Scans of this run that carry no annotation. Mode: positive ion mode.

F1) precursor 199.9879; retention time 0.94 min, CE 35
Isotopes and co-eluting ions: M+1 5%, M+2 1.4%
strong (>30%): 158.9735

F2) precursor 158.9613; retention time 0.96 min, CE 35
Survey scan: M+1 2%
strong (>30%): 97.0059 117.0584
medium (5-30%): 107.1162 115.0117 116.0755 118.0702 129.0027
weak (<5%): 98.0559

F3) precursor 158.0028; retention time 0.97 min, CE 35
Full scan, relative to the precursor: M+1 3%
strong (>30%): 117.0295
medium (5-30%): 107.0592

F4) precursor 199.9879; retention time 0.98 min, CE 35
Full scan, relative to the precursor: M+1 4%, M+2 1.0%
strong (>30%): 158.9976

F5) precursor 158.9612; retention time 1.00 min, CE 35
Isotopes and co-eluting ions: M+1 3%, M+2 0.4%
strong (>30%): 97.0369 117.0622
medium (5-30%): 107.1097 115.0166 117.9925 128.9543
weak (<5%): 98.0335

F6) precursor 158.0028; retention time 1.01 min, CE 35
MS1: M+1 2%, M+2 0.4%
strong (>30%): 117.0227
medium (5-30%): 107.0681

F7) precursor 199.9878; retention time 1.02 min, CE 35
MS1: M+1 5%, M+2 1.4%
strong (>30%): 158.9649

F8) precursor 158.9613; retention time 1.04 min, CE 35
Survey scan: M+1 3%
strong (>30%): 97.0485 117.0364
medium (5-30%): 106.9941 115.0179 118.0511 129.0403
weak (<5%): 116.0202

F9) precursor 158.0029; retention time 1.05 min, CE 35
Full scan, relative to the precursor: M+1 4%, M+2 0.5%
strong (>30%): 117.0377
medium (5-30%): 107.0293

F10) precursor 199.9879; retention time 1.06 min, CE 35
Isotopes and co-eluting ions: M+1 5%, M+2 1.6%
strong (>30%): 158.9618

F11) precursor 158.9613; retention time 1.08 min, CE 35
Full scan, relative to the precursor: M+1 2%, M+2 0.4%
strong (>30%): 97.0199 117.0474
medium (5-30%): 107.0477 115.0418 116.1414 118.0257 129.0192
weak (<5%): 98.0727

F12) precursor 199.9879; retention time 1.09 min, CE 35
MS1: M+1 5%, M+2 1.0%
strong (>30%): 158.9646

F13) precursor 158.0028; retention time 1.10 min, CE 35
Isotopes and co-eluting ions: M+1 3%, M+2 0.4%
strong (>30%): 117.0289
medium (5-30%): 107.0199

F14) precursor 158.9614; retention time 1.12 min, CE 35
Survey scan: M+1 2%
strong (>30%): 97.0298 117.0577
medium (5-30%): 107.0277 114.9129 116.0134 118.0852 129.0420

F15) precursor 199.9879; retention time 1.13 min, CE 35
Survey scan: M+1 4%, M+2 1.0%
strong (>30%): 159.0380

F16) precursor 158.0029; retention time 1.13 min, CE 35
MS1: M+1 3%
strong (>30%): 117.0363
medium (5-30%): 107.0359

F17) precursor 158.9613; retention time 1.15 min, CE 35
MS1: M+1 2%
strong (>30%): 97.0377 117.0416
medium (5-30%): 107.0592 114.9901 118.0933 128.9793

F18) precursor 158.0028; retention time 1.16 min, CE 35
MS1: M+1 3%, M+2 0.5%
strong (>30%): 117.0424
medium (5-30%): 107.0319

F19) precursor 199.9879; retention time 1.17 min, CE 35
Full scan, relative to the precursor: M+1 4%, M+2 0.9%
strong (>30%): 158.9915
weak (<5%): 176.9247

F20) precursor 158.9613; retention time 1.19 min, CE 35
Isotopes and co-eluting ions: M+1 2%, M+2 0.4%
strong (>30%): 97.0292 117.0140
medium (5-30%): 107.0416 115.0655 118.0909 129.0344
weak (<5%): 98.0633

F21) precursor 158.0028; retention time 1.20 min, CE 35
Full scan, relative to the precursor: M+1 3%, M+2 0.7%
strong (>30%): 117.0339
medium (5-30%): 107.0691

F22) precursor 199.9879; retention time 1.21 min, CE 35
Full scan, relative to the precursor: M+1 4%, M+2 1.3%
strong (>30%): 158.9636

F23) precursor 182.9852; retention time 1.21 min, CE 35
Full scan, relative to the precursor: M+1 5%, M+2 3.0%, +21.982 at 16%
strong (>30%): 141.9967
weak (<5%): 139.0062

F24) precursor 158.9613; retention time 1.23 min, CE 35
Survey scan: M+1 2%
strong (>30%): 97.0468 117.0346
medium (5-30%): 107.0539 115.0397 116.1527 118.0380 128.9917
weak (<5%): 98.0736

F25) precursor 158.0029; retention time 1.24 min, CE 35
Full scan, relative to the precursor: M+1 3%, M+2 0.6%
strong (>30%): 117.0365
medium (5-30%): 107.0678

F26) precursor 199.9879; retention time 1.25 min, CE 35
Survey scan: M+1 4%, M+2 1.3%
strong (>30%): 159.0065

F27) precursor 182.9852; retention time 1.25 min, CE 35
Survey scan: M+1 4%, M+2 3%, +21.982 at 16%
strong (>30%): 142.0020
medium (5-30%): 139.0664

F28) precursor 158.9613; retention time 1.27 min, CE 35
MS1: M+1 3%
strong (>30%): 97.0152 117.0585
medium (5-30%): 107.0763 115.0492 116.0639 118.0955 128.9977
weak (<5%): 98.0686

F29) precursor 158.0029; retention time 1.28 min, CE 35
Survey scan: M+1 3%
strong (>30%): 116.9992
medium (5-30%): 107.0231

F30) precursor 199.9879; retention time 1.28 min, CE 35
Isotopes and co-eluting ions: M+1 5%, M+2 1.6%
strong (>30%): 159.0212

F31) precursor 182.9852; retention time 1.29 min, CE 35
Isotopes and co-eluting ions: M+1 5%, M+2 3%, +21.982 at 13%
strong (>30%): 142.0004
weak (<5%): 139.1620

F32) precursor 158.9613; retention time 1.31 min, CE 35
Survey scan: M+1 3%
strong (>30%): 97.0000 117.0345
medium (5-30%): 107.1298 115.0522 116.0510 118.0195 128.9718
weak (<5%): 98.0424

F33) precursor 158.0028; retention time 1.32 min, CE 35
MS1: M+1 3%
strong (>30%): 117.0629
medium (5-30%): 107.0392

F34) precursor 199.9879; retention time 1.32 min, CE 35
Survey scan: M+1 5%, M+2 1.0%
strong (>30%): 159.0208

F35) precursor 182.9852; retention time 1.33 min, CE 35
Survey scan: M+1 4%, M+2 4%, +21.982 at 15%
strong (>30%): 141.9629

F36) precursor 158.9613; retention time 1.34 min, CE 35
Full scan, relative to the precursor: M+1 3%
strong (>30%): 97.0419 117.0021
medium (5-30%): 107.0422 115.0241 118.0239 129.0060
weak (<5%): 98.0620

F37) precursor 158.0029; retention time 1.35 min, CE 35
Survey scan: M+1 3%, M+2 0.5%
strong (>30%): 117.0363
medium (5-30%): 107.0447

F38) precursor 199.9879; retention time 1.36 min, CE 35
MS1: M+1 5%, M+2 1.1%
strong (>30%): 158.9751

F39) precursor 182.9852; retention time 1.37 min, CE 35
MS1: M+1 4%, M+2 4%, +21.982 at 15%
strong (>30%): 141.9774
weak (<5%): 139.0896

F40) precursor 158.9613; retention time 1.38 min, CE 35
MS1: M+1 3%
strong (>30%): 97.0659 117.0529
medium (5-30%): 107.0581 115.0365 116.0209 118.0073 128.9795
weak (<5%): 98.0618

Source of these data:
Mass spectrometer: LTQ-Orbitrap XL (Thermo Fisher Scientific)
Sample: blank injection
Project: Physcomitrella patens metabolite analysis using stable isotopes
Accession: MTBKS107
